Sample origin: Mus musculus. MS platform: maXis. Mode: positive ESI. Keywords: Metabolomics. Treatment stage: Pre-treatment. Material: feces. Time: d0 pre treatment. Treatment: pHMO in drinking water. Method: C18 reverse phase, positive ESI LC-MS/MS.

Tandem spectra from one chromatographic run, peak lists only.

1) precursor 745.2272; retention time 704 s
88.0499 [0.087]
317.0414 [0.082]
371.2585 [0.113]
380.7686 [0.089]
381.2614 [0.083]
409.7910 [0.108]
438.8080 [0.086]
448.3189 [0.115]
467.3300 [0.091]
505.3591 [0.083]
524.8969 [0.083]
525.3854 [0.134]
526.3965 [0.091]
583.9412 [0.090]
613.4017 [0.083]
622.4552 [0.085]
671.4190 [0.083]
745.2206 [1.000]

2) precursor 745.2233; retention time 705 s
133.9993 [0.067]
157.1369 [0.060]
351.2451 [0.084]
380.2570 [0.060]
408.2906 [0.058]
409.7966 [0.094]
467.8403 [0.082]
495.8464 [0.058]
496.3548 [0.095]
525.3869 [0.103]
554.4111 [0.065]
584.4557 [0.058]
704.2755 [0.058]
724.9268 [0.062]
725.5609 [0.061]
725.8423 [0.064]
737.5562 [0.080]
745.2249 [1.000]

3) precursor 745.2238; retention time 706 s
87.0511 [0.044]
117.1003 [0.080]
163.9275 [0.043]
175.1446 [0.059]
267.1911 [0.048]
380.2763 [0.049]
390.2957 [0.049]
409.2859 [0.062]
467.3372 [0.046]
467.8427 [0.043]
496.3614 [0.079]
525.3727 [0.064]
525.8361 [0.043]
621.4587 [0.073]
679.5090 [0.060]
682.5147 [0.058]
714.6970 [0.045]
745.2241 [1.000]

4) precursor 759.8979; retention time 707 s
273.2079 [0.049]
284.8410 [0.056]
302.7231 [0.054]
344.2442 [0.052]
373.2650 [0.055]
373.7606 [0.076]
418.2334 [0.053]
427.1846 [0.062]
438.8171 [0.050]
460.3287 [0.052]
489.8615 [0.048]
496.3594 [0.086]
555.4010 [0.050]
642.5040 [0.055]
692.0942 [0.071]
729.0383 [0.052]
730.1445 [0.052]
759.8985 [1.000]

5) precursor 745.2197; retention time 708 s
117.0982 [0.048]
313.2155 [0.037]
322.2319 [0.037]
331.2172 [0.046]
371.2665 [0.039]
389.2628 [0.040]
409.2849 [0.044]
409.8021 [0.057]
438.3091 [0.066]
448.3154 [0.050]
467.3345 [0.042]
467.8349 [0.047]
496.3515 [0.040]
517.3795 [0.050]
554.4018 [0.084]
563.4190 [0.040]
737.5458 [0.047]
745.2193 [1.000]

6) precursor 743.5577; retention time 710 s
117.0957 [0.563]
331.2227 [0.716]
351.2384 [0.428]
371.2618 [0.493]
380.2654 [1.000]
389.2663 [0.511]
409.2808 [0.664]
429.2937 [0.472]
438.3051 [0.699]
438.8081 [0.467]
467.3322 [0.419]
496.3473 [0.646]
496.8522 [0.472]
525.3721 [0.537]
525.8730 [0.445]
679.4926 [0.445]
737.5306 [0.581]
740.5309 [0.511]

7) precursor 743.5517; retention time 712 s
117.0980 [0.647]
313.2088 [0.581]
331.2131 [0.562]
351.2336 [0.706]
380.7546 [0.790]
389.2672 [1.000]
409.2827 [0.527]
409.7786 [0.746]
438.3035 [0.732]
447.3059 [0.669]
496.3485 [0.585]
505.3489 [0.544]
516.3686 [0.536]
525.3628 [0.549]
525.8716 [0.871]
621.4321 [0.674]
737.5325 [0.665]
738.5383 [0.504]

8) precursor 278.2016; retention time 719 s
91.0589 [0.261]
105.0744 [0.349]
117.0753 [0.544]
129.0749 [0.267]
141.0778 [0.135]
155.0919 [0.234]
178.0851 [0.323]
179.0932 [0.461]
191.0933 [1.000]
192.0982 [0.278]
203.0950 [0.238]
204.1023 [0.282]
205.1093 [0.438]
218.1172 [0.497]
219.1183 [0.237]
233.1408 [0.454]
234.1453 [0.174]
278.2004 [0.251]

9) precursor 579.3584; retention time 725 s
90.9778 [0.119]
149.0085 [0.103]
155.0355 [0.105]
207.0049 [0.107]
240.8787 [0.100]
254.1384 [0.093]
262.9251 [0.093]
263.8672 [0.088]
278.1948 [0.093]
327.2303 [0.288]
329.2479 [0.091]
343.2226 [0.097]
373.0429 [0.093]
373.2310 [0.117]
438.1958 [0.088]
443.0782 [0.107]
577.3481 [0.116]
579.3580 [1.000]

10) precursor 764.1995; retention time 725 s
137.1103 [0.211]
158.9692 [0.284]
226.9578 [0.201]
273.1935 [0.218]
305.8811 [0.205]
305.9784 [0.211]
322.9265 [0.214]
351.2320 [0.218]
389.2495 [0.287]
408.2674 [0.254]
467.3153 [0.208]
484.1038 [0.214]
495.3307 [0.214]
632.4337 [0.228]
720.9890 [0.201]
729.7429 [0.201]
737.5117 [0.327]
764.1913 [1.000]

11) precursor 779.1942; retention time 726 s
308.8905 [0.075]
380.7473 [0.075]
460.2949 [0.123]
466.8178 [0.079]
475.1573 [0.074]
515.1023 [0.099]
576.3611 [0.085]
576.8814 [0.128]
590.3716 [0.073]
622.4734 [0.073]
634.9286 [0.073]
661.4341 [0.081]
663.4142 [0.071]
736.2318 [0.078]
745.9785 [0.093]
763.3008 [0.079]
774.2913 [0.074]
779.1976 [1.000]

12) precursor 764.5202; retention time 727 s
184.0038 [0.182]
186.1235 [0.153]
322.1935 [0.147]
342.7252 [0.158]
380.2538 [0.151]
389.2472 [0.164]
438.2831 [0.153]
447.0059 [0.153]
467.3074 [0.230]
496.8249 [0.204]
545.3501 [0.147]
554.3705 [0.147]
585.4284 [0.151]
720.5254 [0.149]
729.2282 [0.151]
737.5016 [0.182]
745.1862 [0.182]
764.5234 [1.000]

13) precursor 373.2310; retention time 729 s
103.0078 [0.114]
109.1103 [0.132]
121.1035 [0.122]
135.0794 [0.105]
143.1088 [0.149]
181.1060 [0.107]
251.1778 [0.116]
257.2220 [0.138]
260.2406 [0.107]
311.2260 [0.134]
325.1340 [0.107]
325.2134 [0.198]
327.1625 [0.109]
327.2241 [1.000]
345.2072 [0.122]
371.2193 [0.492]
371.2525 [0.120]
371.3030 [0.145]

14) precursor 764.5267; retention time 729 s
186.1279 [0.091]
313.1943 [0.092]
322.2013 [0.091]
351.7236 [0.142]
379.2382 [0.121]
380.2464 [0.175]
409.2716 [0.142]
409.7623 [0.152]
447.2863 [0.100]
467.3042 [0.165]
467.8008 [0.140]
554.3651 [0.135]
621.4360 [0.102]
679.4554 [0.145]
720.4908 [0.104]
737.5334 [0.099]
744.8432 [0.160]
764.5252 [1.000]

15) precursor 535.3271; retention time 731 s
90.9805 [0.120]
118.9887 [0.074]
155.0367 [0.082]
158.9619 [0.099]
166.9246 [0.085]
181.0794 [0.083]
184.8952 [0.074]
199.0518 [0.168]
202.0516 [0.086]
234.8941 [0.076]
270.1303 [0.085]
287.0878 [0.074]
301.2061 [0.109]
325.2107 [0.142]
347.1790 [0.105]
389.1904 [0.083]
533.2875 [0.175]
535.3252 [1.000]

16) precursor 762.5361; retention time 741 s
158.1078 [0.598]
177.1174 [0.697]
244.1661 [0.672]
313.2040 [0.795]
342.2137 [0.549]
351.7190 [0.902]
438.2884 [1.000]
444.1396 [0.590]
467.8121 [0.894]
471.4049 [0.803]
496.3251 [0.951]
505.3222 [0.746]
563.3793 [0.631]
583.4097 [0.565]
612.4193 [0.558]
613.4370 [0.565]
619.6763 [0.836]
737.5024 [0.582]

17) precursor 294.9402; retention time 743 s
75.0710 [0.125]
90.9786 [0.319]
97.0633 [0.145]
115.9648 [1.000]
117.9606 [0.736]
121.9516 [0.141]
129.9670 [0.158]
133.9787 [0.248]
135.9695 [0.121]
137.9712 [0.145]
193.1017 [0.125]
211.9406 [0.119]
226.0276 [0.127]
229.9463 [0.132]
232.9509 [0.127]
247.9717 [0.119]
248.9676 [0.116]
254.2869 [0.143]

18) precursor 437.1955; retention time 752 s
90.9752 [0.102]
132.9925 [0.113]
135.0823 [0.102]
158.9664 [0.178]
182.9681 [0.120]
185.0094 [0.165]
190.0127 [0.100]
191.1049 [0.095]
202.1229 [0.105]
235.0168 [0.102]
255.0556 [0.107]
273.1356 [0.112]
301.0512 [0.123]
327.2232 [0.095]
391.1393 [0.146]
421.1661 [0.105]
435.3518 [0.149]
437.1952 [1.000]

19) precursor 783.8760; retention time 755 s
117.0903 [0.163]
177.0389 [0.183]
186.1275 [0.160]
293.1866 [0.174]
313.1939 [0.191]
409.7733 [0.202]
429.2944 [0.185]
438.2835 [0.287]
467.3058 [0.351]
468.7866 [0.166]
496.3185 [0.166]
524.3655 [0.216]
525.3512 [0.171]
554.3703 [0.163]
690.9606 [0.163]
725.4034 [0.177]
764.2025 [0.166]
783.8705 [1.000]

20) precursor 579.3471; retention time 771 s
128.9803 [0.106]
129.0683 [0.088]
165.9131 [0.092]
167.1162 [0.082]
199.0635 [0.089]
206.0888 [0.091]
273.1465 [0.098]
277.1993 [0.081]
289.0061 [0.091]
299.1959 [0.078]
327.2177 [0.134]
343.2199 [0.134]
344.2276 [0.102]
373.2377 [0.092]
375.2287 [0.072]
377.1643 [0.083]
493.2322 [0.078]
579.3445 [1.000]

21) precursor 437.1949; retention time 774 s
121.0686 [0.098]
158.9969 [0.120]
161.0187 [0.104]
171.0253 [0.111]
175.0051 [0.163]
184.9817 [0.116]
231.0956 [0.195]
235.1287 [0.111]
255.0594 [0.127]
266.1782 [0.095]
299.0254 [0.095]
299.1320 [0.109]
329.2298 [0.095]
373.2346 [0.144]
393.2166 [0.102]
435.3217 [0.160]
435.4147 [0.107]
437.1941 [1.000]

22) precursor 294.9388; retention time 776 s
91.0865 [0.197]
97.9544 [0.082]
102.9572 [0.081]
115.9643 [1.000]
116.9740 [0.118]
117.9611 [0.700]
119.9582 [0.081]
126.9767 [0.084]
133.9977 [0.112]
145.0580 [0.094]
158.9664 [0.089]
160.9905 [0.127]
185.0190 [0.079]
195.1066 [0.120]
229.9572 [0.270]
247.1199 [0.084]
249.9625 [0.088]
252.2684 [0.082]

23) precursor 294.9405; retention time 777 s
76.9341 [0.104]
115.9647 [1.000]
116.9732 [0.303]
117.9605 [0.544]
119.9559 [0.278]
133.0952 [0.090]
133.9767 [0.152]
135.9735 [0.189]
158.9675 [0.189]
168.0049 [0.088]
173.9705 [0.090]
215.9395 [0.137]
216.0932 [0.086]
229.9581 [0.090]
231.9581 [0.109]
233.9445 [0.101]
269.1412 [0.086]
293.1920 [0.096]

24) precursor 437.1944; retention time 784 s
90.9807 [0.188]
139.0361 [0.165]
162.9946 [0.113]
174.9895 [0.180]
191.1073 [0.128]
215.0962 [0.121]
242.2878 [0.119]
316.1783 [0.128]
323.1553 [0.115]
327.2244 [0.119]
352.1531 [0.123]
355.1888 [0.119]
391.2210 [0.141]
391.2957 [0.145]
420.3048 [0.136]
435.2274 [0.130]
435.3311 [0.182]
437.1935 [1.000]

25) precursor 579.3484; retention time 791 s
172.1081 [0.098]
196.0241 [0.102]
215.0226 [0.122]
230.9886 [0.094]
315.1916 [0.106]
325.2230 [0.094]
327.2251 [0.122]
328.2297 [0.094]
343.2401 [0.115]
364.9271 [0.193]
401.2349 [0.102]
427.1288 [0.094]
445.0621 [0.115]
503.2842 [0.119]
533.1492 [0.104]
534.3755 [0.100]
577.5380 [0.096]
579.3481 [1.000]

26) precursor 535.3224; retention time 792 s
90.9775 [0.105]
158.9688 [0.129]
186.9654 [0.143]
205.0114 [0.098]
205.0906 [0.115]
226.9541 [0.097]
234.1135 [0.105]
278.1898 [0.097]
302.2147 [0.165]
316.1904 [0.114]
323.1461 [0.112]
329.0586 [0.097]
371.1884 [0.121]
385.0110 [0.095]
410.1830 [0.098]
431.1099 [0.105]
533.3589 [0.107]
535.3210 [1.000]

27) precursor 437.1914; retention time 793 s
86.0945 [0.105]
145.9038 [0.105]
162.9937 [0.105]
163.0699 [0.125]
167.0079 [0.101]
174.0453 [0.123]
189.0036 [0.123]
215.8882 [0.123]
219.0220 [0.140]
232.0584 [0.093]
303.1216 [0.119]
305.2396 [0.109]
325.2143 [0.103]
327.2200 [0.195]
383.1247 [0.105]
435.2548 [0.095]
435.3111 [0.303]
437.1947 [1.000]

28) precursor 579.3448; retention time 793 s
77.9570 [0.125]
90.9932 [0.191]
119.0810 [0.129]
159.1161 [0.119]
184.8966 [0.123]
208.1081 [0.121]
236.9780 [0.116]
255.0544 [0.119]
275.1372 [0.179]
373.2255 [0.179]
374.2542 [0.158]
378.9492 [0.148]
404.1891 [0.129]
406.2100 [0.123]
441.1599 [0.141]
443.1385 [0.189]
534.3314 [0.171]
579.3455 [1.000]

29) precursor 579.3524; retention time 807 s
107.9715 [0.105]
180.0434 [0.105]
184.0723 [0.096]
220.9998 [0.098]
226.9830 [0.094]
249.0094 [0.089]
249.9828 [0.121]
285.1182 [0.108]
297.1421 [0.108]
327.2275 [0.238]
343.2573 [0.096]
407.1001 [0.096]
415.0929 [0.101]
417.0596 [0.099]
441.1561 [0.105]
444.7920 [0.098]
521.9973 [0.094]
579.3521 [1.000]

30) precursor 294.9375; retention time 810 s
90.9803 [0.112]
97.0984 [0.096]
106.9775 [0.099]
114.9549 [0.098]
115.9639 [1.000]
117.9596 [0.403]
119.9546 [0.112]
123.0824 [0.093]
133.9809 [0.132]
136.9734 [0.119]
143.0883 [0.117]
164.0290 [0.135]
168.0533 [0.094]
191.0872 [0.102]
198.9630 [0.098]
229.9584 [0.117]
247.9696 [0.140]
278.1425 [0.122]

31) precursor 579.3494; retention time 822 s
111.0416 [0.111]
155.0732 [0.116]
171.0148 [0.097]
175.0365 [0.144]
178.9932 [0.101]
207.0125 [0.102]
227.0899 [0.168]
227.1138 [0.109]
240.9992 [0.116]
323.2010 [0.112]
327.2252 [0.136]
328.2267 [0.101]
329.2079 [0.109]
357.0864 [0.089]
507.5844 [0.119]
555.7574 [0.146]
577.3644 [0.126]
579.3509 [1.000]

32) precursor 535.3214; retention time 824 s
90.9747 [0.275]
116.0746 [0.168]
138.0924 [0.146]
206.0523 [0.119]
213.0191 [0.119]
241.8051 [0.125]
261.1100 [0.111]
282.8253 [0.121]
293.9826 [0.154]
300.2017 [0.115]
301.1374 [0.134]
331.1545 [0.132]
420.3564 [0.111]
448.3395 [0.121]
449.2167 [0.190]
481.8344 [0.111]
533.5397 [0.123]
535.3230 [1.000]

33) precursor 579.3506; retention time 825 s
148.9802 [0.111]
178.9988 [0.115]
180.9991 [0.137]
183.0644 [0.213]
199.0618 [0.126]
199.0898 [0.113]
229.0867 [0.109]
273.0822 [0.109]
278.1913 [0.154]
279.0075 [0.104]
282.1410 [0.108]
300.2023 [0.106]
306.9983 [0.104]
373.2346 [0.171]
416.1130 [0.119]
445.0423 [0.106]
549.5751 [0.128]
579.3507 [1.000]

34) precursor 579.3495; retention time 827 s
80.9488 [0.075]
127.9695 [0.070]
167.1226 [0.076]
170.9164 [0.075]
199.0426 [0.067]
201.0594 [0.083]
241.0248 [0.068]
297.0700 [0.067]
327.2346 [0.092]
327.2642 [0.105]
328.2309 [0.123]
343.2204 [0.110]
345.1936 [0.078]
373.2455 [0.077]
407.1962 [0.070]
442.2213 [0.068]
577.2955 [0.081]
579.3516 [1.000]

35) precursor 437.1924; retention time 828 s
95.0878 [0.109]
140.0012 [0.105]
152.0706 [0.112]
162.9723 [0.116]
172.0932 [0.098]
186.0218 [0.089]
196.1446 [0.108]
202.0576 [0.094]
203.0053 [0.091]
203.1441 [0.103]
272.1635 [0.103]
278.1884 [0.088]
325.2064 [0.092]
338.1823 [0.089]
367.1460 [0.091]
435.1731 [0.108]
435.3274 [0.097]
437.1960 [1.000]
